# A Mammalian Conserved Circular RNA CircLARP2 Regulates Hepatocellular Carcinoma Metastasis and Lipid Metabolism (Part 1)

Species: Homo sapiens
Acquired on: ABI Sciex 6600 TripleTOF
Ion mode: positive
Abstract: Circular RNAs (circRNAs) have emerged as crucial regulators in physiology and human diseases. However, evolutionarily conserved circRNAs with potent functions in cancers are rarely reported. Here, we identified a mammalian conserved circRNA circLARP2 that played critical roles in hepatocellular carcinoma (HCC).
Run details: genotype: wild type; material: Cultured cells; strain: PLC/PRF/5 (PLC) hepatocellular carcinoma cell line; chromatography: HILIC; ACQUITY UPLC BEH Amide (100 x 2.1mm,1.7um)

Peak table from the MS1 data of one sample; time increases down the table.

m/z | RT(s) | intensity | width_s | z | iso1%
728.557 | 532 | 1.8e6 | 13 | - | -
1462.082 | 533 | 3.5e6 | 8 | - | -
834.522 | 533 | 1.8e6 | 13 | 1 | 63
752.580 | 534 | 3.0e6 | 5 | - | -
766.533 | 535 | 2.8e7 | 14 | 1 | 51
856.583 | 535 | 1.0e7 | 7 | 1 | 59
748.512 | 535 | 4.1e6 | 9 | - | -
574.490 | 535 | 3.3e6 | 7 | - | -
1488.096 | 535 | 3.1e6 | 6 | 1 | 99
804.550 | 536 | 1.3e7 | 11 | - | -
740.557 | 536 | 1.2e7 | 14 | - | -
611.539 | 536 | 5.8e6 | 6 | 1 | 35
536.502 | 536 | 5.4e6 | 6 | - | -
900.601 | 536 | 5.4e6 | 6 | 1 | 59
265.271 | 536 | 4.5e6 | 8 | - | -
663.452 | 536 | 4.1e6 | 8 | - | -
1463.083 | 536 | 3.6e6 | 7 | 1 | 74
543.517 | 536 | 2.5e6 | 11 | - | -
742.569 | 536 | 2.1e6 | 9 | - | -
518.492 | 536 | 1.9e6 | 7 | - | -
878.618 | 536 | 5.7e6 | 6 | 1 | 81
862.623 | 537 | 8.6e6 | 9 | 1 | 58
860.607 | 537 | 7.2e6 | 7 | 1 | 57
662.449 | 537 | 4.8e6 | 4 | - | -
1527.116 | 537 | 2.5e6 | 9 | - | -
818.660 | 537 | 2.2e6 | 11 | - | -
269.210 | 537 | 2.2e6 | 44 | - | -
734.532 | 537 | 2.2e6 | 4 | - | -
888.566 | 537 | 1.9e6 | 11 | - | -
264.268 | 538 | 2.5e7 | 7 | - | -
844.615 | 538 | 1.1e7 | 7 | 1 | 53
814.572 | 538 | 9.8e6 | 14 | 1 | 49
1069.733 | 538 | 8.4e6 | 8 | 1 | 59
502.497 | 538 | 6.4e6 | 7 | 1 | 43
538.518 | 538 | 3.6e6 | 9 | - | -
817.592 | 538 | 3.0e6 | 11 | - | -
721.459 | 538 | 2.3e6 | 5 | - | -
1763.181 | 538 | 2.0e6 | 4 | 1 | 90
537.506 | 538 | 1.8e6 | 7 | - | -
714.541 | 539 | 2.1e7 | 15 | 1 | 46
597.486 | 539 | 1.7e7 | 7 | 1 | 49
776.520 | 539 | 1.1e7 | 6 | 1 | 55
676.525 | 539 | 1.0e7 | 8 | 1 | 46
1062.631 | 539 | 8.2e6 | 9 | 1 | 61
542.513 | 539 | 7.3e6 | 9 | - | -
778.569 | 539 | 6.6e6 | 8 | - | -
682.560 | 539 | 4.4e6 | 8 | 1 | 47
1041.702 | 539 | 3.7e6 | 5 | 1 | 53
282.278 | 539 | 3.7e6 | 10 | - | -
1238.841 | 539 | 3.5e6 | 5 | 1 | 90
1210.811 | 539 | 3.4e6 | 6 | 1 | 78
563.502 | 539 | 3.3e6 | 13 | 1 | 58
799.592 | 539 | 3.0e6 | 6 | - | -
635.502 | 539 | 2.8e6 | 5 | - | -
816.548 | 539 | 2.6e6 | 10 | - | -
691.573 | 539 | 1.4e7 | 8 | - | -
760.485 | 539 | 3.2e6 | 7 | 1 | 44
722.567 | 539 | 2.8e6 | 6 | 1 | 52
1181.747 | 539 | 2.5e6 | 7 | 1 | 112
662.510 | 539 | 2.0e6 | 10 | - | -
884.605 | 540 | 2.4e6 | 8 | - | -
539.521 | 540 | 1.8e6 | 9 | - | -
716.556 | 542 | 2.6e7 | 9 | - | -
339.289 | 542 | 2.6e7 | 17 | 1 | 24
820.582 | 542 | 1.7e7 | 7 | 1 | 61
752.518 | 542 | 1.6e7 | 6 | 1 | 42
636.494 | 542 | 1.2e7 | 7 | 1 | 37
708.540 | 542 | 9.8e6 | 6 | 1 | 41
858.598 | 542 | 7.9e6 | 9 | 1 | 47
692.577 | 542 | 6.7e6 | 7 | - | -
775.546 | 542 | 4.7e6 | 9 | - | -
686.556 | 542 | 4.6e6 | 7 | 1 | 47
760.584 | 542 | 3.3e6 | 22 | 1 | 70
798.535 | 542 | 3.3e6 | 4 | - | -
506.492 | 542 | 3.2e6 | 7 | - | -
779.574 | 542 | 3.1e6 | 9 | - | -
768.493 | 542 | 2.2e6 | 5 | - | -
615.533 | 542 | 1.8e6 | 6 | - | -
668.545 | 542 | 8.1e6 | 6 | - | -
797.529 | 542 | 3.3e6 | 6 | - | -
811.602 | 542 | 2.8e6 | 3 | - | -
1486.081 | 542 | 1.9e6 | 7 | 1 | 93
746.513 | 543 | 4.9e6 | 5 | - | -
883.530 | 543 | 4.3e6 | 4 | - | -
786.500 | 543 | 3.9e6 | 4 | - | -
906.604 | 543 | 2.9e6 | 4 | - | -
556.529 | 543 | 2.7e6 | 5 | 1 | 57
700.526 | 543 | 2.0e6 | 11 | - | -
736.584 | 544 | 9.9e6 | 6 | 1 | 44
844.524 | 544 | 7.6e6 | 6 | 1 | 46
844.580 | 544 | 4.3e6 | 5 | - | -
956.622 | 544 | 3.2e6 | 4 | - | -
933.545 | 544 | 3.1e6 | 4 | - | -
1513.104 | 544 | 3.0e6 | 4 | - | -
1550.114 | 545 | 1.3e7 | 6 | 1 | 104
717.560 | 545 | 1.0e7 | 10 | - | -
1536.098 | 545 | 9.4e6 | 4 | 1 | 97
1635.112 | 545 | 5.1e6 | 4 | - | -
1524.100 | 545 | 3.0e6 | 5 | 1 | 102
623.502 | 545 | 2.0e7 | 6 | 1 | 42
911.562 | 545 | 8.9e6 | 5 | 1 | 64
628.536 | 546 | 1.5e7 | 11 | - | -
750.563 | 546 | 1.2e7 | 6 | 1 | 51
928.588 | 546 | 1.2e7 | 5 | - | -
908.614 | 546 | 7.0e6 | 6 | 1 | 79
879.575 | 546 | 3.5e6 | 5 | - | -
676.490 | 546 | 3.2e6 | 4 | - | -
1562.114 | 547 | 1.2e7 | 6 | 1 | 98
1572.122 | 547 | 1.1e7 | 4 | - | -
1588.128 | 547 | 8.5e6 | 7 | 1 | 85
905.592 | 547 | 3.1e6 | 6 | - | -
1638.145 | 548 | 2.2e7 | 6 | 1 | 99
1570.116 | 548 | 1.6e7 | 4 | - | -
1459.118 | 548 | 1.1e7 | 6 | 1 | 74
1447.116 | 548 | 7.4e6 | 7 | 1 | 73
1433.095 | 548 | 3.1e6 | 9 | - | -
1467.122 | 549 | 1.5e7 | 6 | 1 | 85
802.572 | 549 | 1.3e7 | 8 | 1 | 46
1485.132 | 549 | 9.1e6 | 6 | 1 | 56
752.557 | 549 | 8.0e6 | 8 | - | -
1428.120 | 549 | 7.6e6 | 8 | 1 | 80
1474.135 | 549 | 4.8e6 | 7 | - | -
627.534 | 550 | 3.0e7 | 11 | - | -
741.527 | 550 | 6.7e6 | 13 | - | -
217.946 | 550 | 4.1e6 | 9 | - | -
1512.094 | 551 | 2.9e7 | 4 | 1 | 111
685.563 | 551 | 2.5e7 | 9 | 1 | 37
676.526 | 551 | 1.2e7 | 8 | - | -
904.590 | 551 | 5.4e6 | 10 | - | -
887.561 | 551 | 3.9e6 | 12 | - | -
779.576 | 552 | 1.2e7 | 9 | - | -
226.120 | 552 | 5.5e6 | 9 | - | -
1470.084 | 552 | 5.4e6 | 7 | 1 | 98
1424.067 | 553 | 5.6e6 | 5 | - | -
1421.095 | 553 | 3.8e6 | 5 | - | -
1496.101 | 554 | 9.2e6 | 6 | - | -
1664.157 | 554 | 6.8e6 | 7 | 1 | 86
1462.076 | 554 | 5.5e6 | 7 | 1 | 78
778.572 | 555 | 2.4e7 | 8 | - | -
854.569 | 555 | 1.5e7 | 6 | - | -
702.506 | 555 | 8.4e6 | 8 | - | -
721.584 | 555 | 7.8e6 | 7 | - | -
740.520 | 555 | 6.6e6 | 7 | - | -
795.570 | 555 | 6.5e6 | 5 | - | -
846.618 | 555 | 5.7e6 | 6 | - | -
502.497 | 555 | 5.2e6 | 6 | - | -
884.606 | 555 | 7.0e6 | 5 | - | -
1488.096 | 556 | 1.4e7 | 8 | 1 | 87
1450.079 | 556 | 6.1e6 | 6 | 1 | 85
264.268 | 557 | 1.4e7 | 8 | - | -
1497.102 | 557 | 7.1e6 | 5 | - | -
1564.127 | 558 | 2.4e7 | 5 | 1 | 113
845.615 | 558 | 1.5e7 | 7 | - | -
1522.116 | 558 | 4.9e6 | 5 | 1 | 104
282.278 | 558 | 4.0e6 | 5 | - | -
1473.103 | 558 | 3.9e6 | 4 | - | -
702.541 | 558 | 2.3e7 | 5 | - | -
740.557 | 558 | 2.2e7 | 6 | 1 | 52
804.587 | 558 | 1.9e7 | 6 | 1 | 42
698.554 | 558 | 1.3e7 | 6 | - | -
863.560 | 558 | 1.2e7 | 8 | 1 | 46
690.539 | 558 | 1.1e7 | 5 | 1 | 45
880.587 | 558 | 1.1e7 | 7 | 1 | 64
752.557 | 558 | 1.0e7 | 7 | - | -
584.561 | 558 | 9.3e6 | 5 | 1 | 46
1476.095 | 558 | 8.2e6 | 5 | 1 | 90
615.533 | 558 | 8.0e6 | 6 | - | -
752.520 | 558 | 7.9e6 | 4 | - | -
1502.114 | 558 | 7.4e6 | 3 | - | -
821.585 | 558 | 5.2e6 | 7 | - | -
1498.118 | 559 | 1.2e7 | 7 | 1 | 70
1569.091 | 559 | 8.0e6 | 3 | - | -
1487.083 | 559 | 5.0e6 | 3 | - | -
1468.110 | 560 | 2.2e7 | 9 | - | -
731.595 | 562 | 1.1e7 | 8 | - | -
1619.109 | 563 | 2.0e7 | 6 | 1 | 81
932.617 | 563 | 6.9e6 | 7 | - | -
1461.135 | 563 | 5.4e6 | 7 | - | -
217.940 | 563 | 5.1e6 | 5 | - | -
1524.129 | 563 | 4.5e6 | 3 | - | -
341.304 | 564 | 8.9e6 | 7 | - | -
1596.113 | 564 | 4.0e6 | 6 | - | -
510.487 | 564 | 4.4e6 | 4 | - | -
654.553 | 565 | 6.2e6 | 5 | - | -
226.119 | 565 | 4.2e6 | 3 | - | -
1496.066 | 566 | 2.0e7 | 6 | 1 | 92
653.549 | 566 | 1.2e7 | 6 | - | -
492.476 | 566 | 1.2e7 | 5 | - | -
493.480 | 566 | 6.3e6 | 4 | - | -
1564.128 | 566 | 1.2e7 | 4 | 1 | 96
858.596 | 566 | 5.8e6 | 6 | - | -
217.938 | 566 | 5.2e6 | 8 | - | -
1590.147 | 568 | 6.9e6 | 5 | 1 | 80
1523.088 | 569 | 2.0e7 | 6 | 1 | 44
820.582 | 569 | 1.8e7 | 9 | - | -
703.542 | 569 | 5.3e6 | 12 | - | -
704.556 | 570 | 2.0e7 | 18 | 1 | 51
1480.075 | 571 | 6.5e6 | 7 | 1 | 144
704.581 | 572 | 7.2e6 | 4 | - | -
754.572 | 573 | 1.0e7 | 6 | 1 | 48
581.491 | 573 | 9.3e6 | 6 | 1 | 43
743.576 | 573 | 6.6e6 | 6 | - | -
1616.163 | 573 | 4.7e6 | 3 | - | -
779.576 | 573 | 6.2e6 | 13 | - | -
359.257 | 573 | 5.2e6 | 6 | - | -
364.260 | 573 | 4.9e6 | 6 | - | -
788.542 | 574 | 2.0e7 | 18 | - | -
906.604 | 574 | 4.0e6 | 7 | - | -
629.549 | 574 | 2.1e7 | 9 | - | -
1593.162 | 574 | 8.0e6 | 8 | - | -
714.541 | 574 | 2.3e7 | 7 | 1 | 39
664.490 | 574 | 7.5e6 | 6 | - | -
728.557 | 574 | 5.4e6 | 23 | - | -
789.545 | 574 | 9.2e6 | 16 | - | -
523.471 | 574 | 5.1e6 | 6 | - | -
745.554 | 574 | 3.4e6 | 12 | - | -
752.522 | 574 | 3.1e6 | 6 | - | -
776.580 | 574 | 2.4e6 | 2 | - | -
630.552 | 575 | 8.8e6 | 8 | - | -
1580.141 | 576 | 1.6e7 | 4 | 1 | 84
812.548 | 576 | 9.4e6 | 9 | 1 | 76
1598.141 | 576 | 7.7e6 | 5 | 1 | 109
518.492 | 576 | 2.3e7 | 6 | 1 | 50
1479.116 | 576 | 1.5e7 | 8 | - | -
717.589 | 576 | 1.4e7 | 6 | - | -
1452.099 | 576 | 9.2e6 | 4 | 1 | 79
1510.116 | 576 | 7.2e6 | 5 | - | -
1592.158 | 576 | 6.5e6 | 10 | - | -
1437.133 | 576 | 6.0e6 | 5 | - | -
262.252 | 576 | 4.8e6 | 4 | - | -
1538.116 | 578 | 4.3e6 | 7 | - | -
1463.150 | 579 | 2.9e7 | 6 | 1 | 85
780.549 | 579 | 2.8e7 | 18 | - | -
838.559 | 579 | 2.3e7 | 10 | 1 | 49
615.533 | 579 | 2.1e7 | 8 | - | -
749.528 | 579 | 1.7e7 | 9 | - | -
780.588 | 579 | 1.6e7 | 7 | 1 | 41
1478.114 | 579 | 1.5e7 | 7 | - | -
736.584 | 579 | 1.2e7 | 12 | 1 | 65
1495.152 | 579 | 8.2e6 | 3 | 1 | 59
538.518 | 579 | 7.1e6 | 4 | - | -
1480.119 | 579 | 7.1e6 | 6 | 1 | 65
1606.155 | 579 | 6.1e6 | 7 | - | -
858.598 | 579 | 5.6e6 | 9 | - | -
502.497 | 579 | 9.2e6 | 6 | - | -
1438.140 | 579 | 5.8e6 | 7 | - | -
741.561 | 580 | 1.2e7 | 7 | - | -
727.570 | 580 | 6.0e6 | 7 | - | -
217.939 | 580 | 3.6e6 | 13 | - | -
781.553 | 581 | 1.3e7 | 10 | - | -
616.536 | 581 | 8.9e6 | 6 | - | -
282.278 | 581 | 4.3e6 | 10 | - | -
864.637 | 582 | 6.5e6 | 6 | 1 | 68
740.557 | 582 | 2.3e7 | 7 | - | -
1600.166 | 583 | 2.0e7 | 6 | 1 | 95
1448.069 | 583 | 1.3e7 | 4 | 1 | 106
1489.166 | 583 | 8.7e6 | 5 | - | -
1555.147 | 583 | 5.2e6 | 5 | - | -
1380.004 | 584 | 7.5e6 | 5 | 1 | 69
1528.130 | 584 | 4.7e6 | 12 | - | -
710.510 | 585 | 9.9e6 | 5 | 1 | 34
863.563 | 585 | 4.7e6 | 4 | - | -
842.566 | 585 | 3.1e6 | 4 | - | -
1474.115 | 585 | 2.9e7 | 5 | 1 | 97
806.566 | 585 | 2.3e7 | 10 | 1 | 47
730.572 | 585 | 1.5e7 | 8 | 1 | 48
1430.022 | 585 | 1.4e7 | 5 | 1 | 108
702.541 | 585 | 1.2e7 | 7 | 1 | 31
1498.083 | 585 | 1.1e7 | 10 | 1 | 106
1506.136 | 585 | 9.4e6 | 16 | - | -
693.515 | 585 | 7.1e6 | 7 | - | -
880.589 | 585 | 5.6e6 | 4 | - | -
718.563 | 585 | 5.5e6 | 4 | - | -
1472.065 | 585 | 5.1e6 | 7 | 1 | 86
641.549 | 585 | 4.8e6 | 4 | - | -
313.273 | 585 | 4.4e6 | 9 | - | -
762.602 | 586 | 1.4e7 | 6 | 1 | 54
1480.032 | 586 | 1.2e7 | 6 | 1 | 100
704.579 | 586 | 7.7e6 | 10 | - | -
1448.103 | 587 | 2.1e7 | 7 | 1 | 93
1524.115 | 587 | 1.5e7 | 14 | 1 | 124
778.573 | 587 | 9.5e6 | 10 | - | -
1533.102 | 587 | 6.3e6 | 3 | 1 | 43
1407.029 | 587 | 6.0e6 | 6 | - | -
1424.095 | 587 | 3.8e6 | 7 | - | -
1536.126 | 587 | 2.5e6 | 6 | 1 | 102
1576.162 | 588 | 2.4e7 | 15 | 1 | 88
1551.152 | 588 | 2.0e7 | 14 | 1 | 52
1456.033 | 588 | 1.6e7 | 7 | 1 | 100
1500.096 | 588 | 1.2e7 | 8 | 1 | 84
1479.117 | 588 | 1.1e7 | 8 | - | -
1380.077 | 588 | 7.6e6 | 4 | 1 | 77
1584.163 | 588 | 7.5e6 | 9 | 1 | 98
1484.134 | 588 | 7.2e6 | 4 | - | -
802.572 | 588 | 3.9e6 | 11 | - | -
730.537 | 588 | 3.4e6 | 9 | - | -
1410.086 | 589 | 8.8e6 | 4 | 1 | 71
1422.085 | 589 | 8.0e6 | 6 | 1 | 78
814.569 | 589 | 7.2e6 | 8 | 1 | 70
1406.026 | 589 | 6.0e6 | 6 | - | -
1452.098 | 589 | 5.7e6 | 5 | 1 | 81
1440.096 | 589 | 3.3e6 | 3 | - | -
1506.045 | 590 | 5.8e6 | 6 | 1 | 124
1434.041 | 590 | 4.9e6 | 5 | - | -
1432.034 | 590 | 1.2e7 | 8 | - | -
1478.115 | 590 | 1.2e7 | 8 | - | -
1480.122 | 590 | 6.7e6 | 9 | - | -
1610.185 | 590 | 4.5e6 | 6 | 1 | 137
280.263 | 590 | 3.4e6 | 13 | - | -
1482.040 | 591 | 2.2e7 | 5 | 1 | 82
822.597 | 591 | 2.1e7 | 10 | - | -
653.549 | 591 | 1.5e7 | 7 | 1 | 47
778.536 | 591 | 1.1e7 | 5 | - | -
756.588 | 591 | 6.3e6 | 7 | 1 | 70
1559.119 | 591 | 6.0e6 | 4 | - | -
738.503 | 591 | 5.3e6 | 8 | 1 | 68
339.289 | 591 | 5.2e6 | 10 | - | -
776.555 | 591 | 4.8e6 | 4 | - | -
1487.094 | 591 | 4.7e6 | 7 | - | -
906.604 | 592 | 8.9e6 | 8 | 1 | 71
889.577 | 592 | 8.6e6 | 7 | 1 | 56
1222.847 | 593 | 2.2e7 | 5 | 1 | 70
651.533 | 593 | 1.4e7 | 7 | 1 | 38
1533.066 | 593 | 1.4e7 | 5 | - | -
1508.135 | 593 | 1.2e7 | 14 | 1 | 71
1603.183 | 593 | 1.1e7 | 6 | 1 | 46
840.586 | 593 | 7.9e6 | 5 | - | -
591.533 | 593 | 5.9e6 | 8 | - | -
1567.154 | 593 | 4.9e6 | 6 | - | -
1554.147 | 593 | 4.8e6 | 17 | - | -
763.533 | 593 | 4.0e6 | 5 | - | -
737.530 | 593 | 3.6e6 | 12 | - | -
729.559 | 593 | 3.0e6 | 5 | - | -
823.602 | 593 | 9.0e6 | 10 | - | -
1436.100 | 593 | 8.4e6 | 8 | 1 | 138
738.538 | 594 | 9.0e6 | 5 | - | -
1526.137 | 594 | 8.8e6 | 11 | - | -
617.549 | 594 | 4.6e6 | 6 | - | -
1500.134 | 595 | 2.2e7 | 6 | 1 | 97
1432.110 | 595 | 1.4e7 | 5 | 1 | 103
1466.113 | 595 | 6.5e6 | 7 | - | -
1477.134 | 595 | 6.0e6 | 8 | - | -
1451.120 | 595 | 2.9e6 | 4 | - | -
1482.125 | 596 | 2.4e7 | 6 | 1 | 77
1504.130 | 596 | 1.8e7 | 16 | 1 | 100
1408.106 | 596 | 7.0e6 | 8 | 1 | 84
736.526 | 596 | 7.0e6 | 14 | - | -
1555.149 | 596 | 4.5e6 | 7 | - | -
1571.163 | 596 | 2.7e6 | 4 | - | -
1515.067 | 597 | 9.2e6 | 3 | 1 | 86
1458.122 | 597 | 8.9e6 | 6 | 1 | 69
641.549 | 598 | 4.7e6 | 7 | - | -
1560.154 | 598 | 3.4e6 | 5 | - | -
1410.115 | 598 | 2.9e6 | 4 | - | -
1438.118 | 599 | 2.1e7 | 6 | 1 | 77
1558.151 | 599 | 8.3e6 | 8 | - | -
509.285 | 599 | 6.6e6 | 8 | - | -
365.264 | 599 | 6.0e6 | 8 | - | -
217.934 | 599 | 4.1e6 | 15 | - | -
1486.141 | 599 | 3.8e6 | 5 | - | -
1464.038 | 600 | 1.0e7 | 6 | 1 | 85
771.512 | 600 | 7.4e6 | 5 | - | -
1538.151 | 600 | 2.9e7 | 7 | 1 | 91
266.284 | 600 | 1.7e7 | 6 | 1 | 18
1541.109 | 600 | 1.3e7 | 6 | 1 | 64
1465.041 | 600 | 1.0e7 | 8 | - | -
354.278 | 600 | 4.8e6 | 9 | - | -
785.630 | 600 | 3.0e6 | 5 | - | -
364.260 | 601 | 2.9e7 | 8 | - | -
508.281 | 601 | 1.8e7 | 9 | - | -
770.507 | 601 | 8.2e6 | 11 | - | -
1466.074 | 601 | 6.9e6 | 9 | - | -
1585.168 | 601 | 5.7e6 | 5 | - | -
1522.055 | 602 | 2.4e7 | 4 | 1 | 124
813.608 | 602 | 1.2e7 | 12 | - | -
1557.162 | 602 | 9.1e6 | 8 | - | -
1559.137 | 602 | 8.1e6 | 11 | - | -
1506.086 | 602 | 5.7e6 | 5 | - | -
1518.149 | 603 | 2.5e7 | 6 | 1 | 90
1520.095 | 603 | 2.3e7 | 7 | 1 | 101
1564.166 | 603 | 1.6e7 | 6 | 1 | 91
1490.059 | 603 | 9.3e6 | 5 | 1 | 86
698.510 | 603 | 9.2e6 | 6 | 1 | 37
637.517 | 603 | 8.1e6 | 7 | 1 | 56
1534.120 | 603 | 4.7e6 | 6 | - | -
1582.173 | 603 | 4.5e6 | 13 | 1 | 135
1567.131 | 603 | 3.7e6 | 5 | - | -
506.492 | 604 | 2.6e7 | 5 | 1 | 41
1488.138 | 604 | 1.7e7 | 10 | 1 | 116
1465.139 | 604 | 1.4e7 | 12 | 1 | 46
1548.077 | 604 | 9.1e6 | 5 | 1 | 80
806.564 | 604 | 6.5e6 | 7 | - | -
1467.095 | 604 | 6.0e6 | 7 | 1 | 53
591.533 | 604 | 6.0e6 | 11 | - | -
524.503 | 604 | 5.5e6 | 4 | - | -
1560.130 | 604 | 2.9e6 | 3 | - | -
1544.161 | 605 | 2.3e7 | 6 | 1 | 83
390.276 | 605 | 1.4e7 | 6 | 1 | 28
1546.111 | 605 | 1.4e7 | 3 | 1 | 91
1556.160 | 605 | 1.1e7 | 9 | - | -
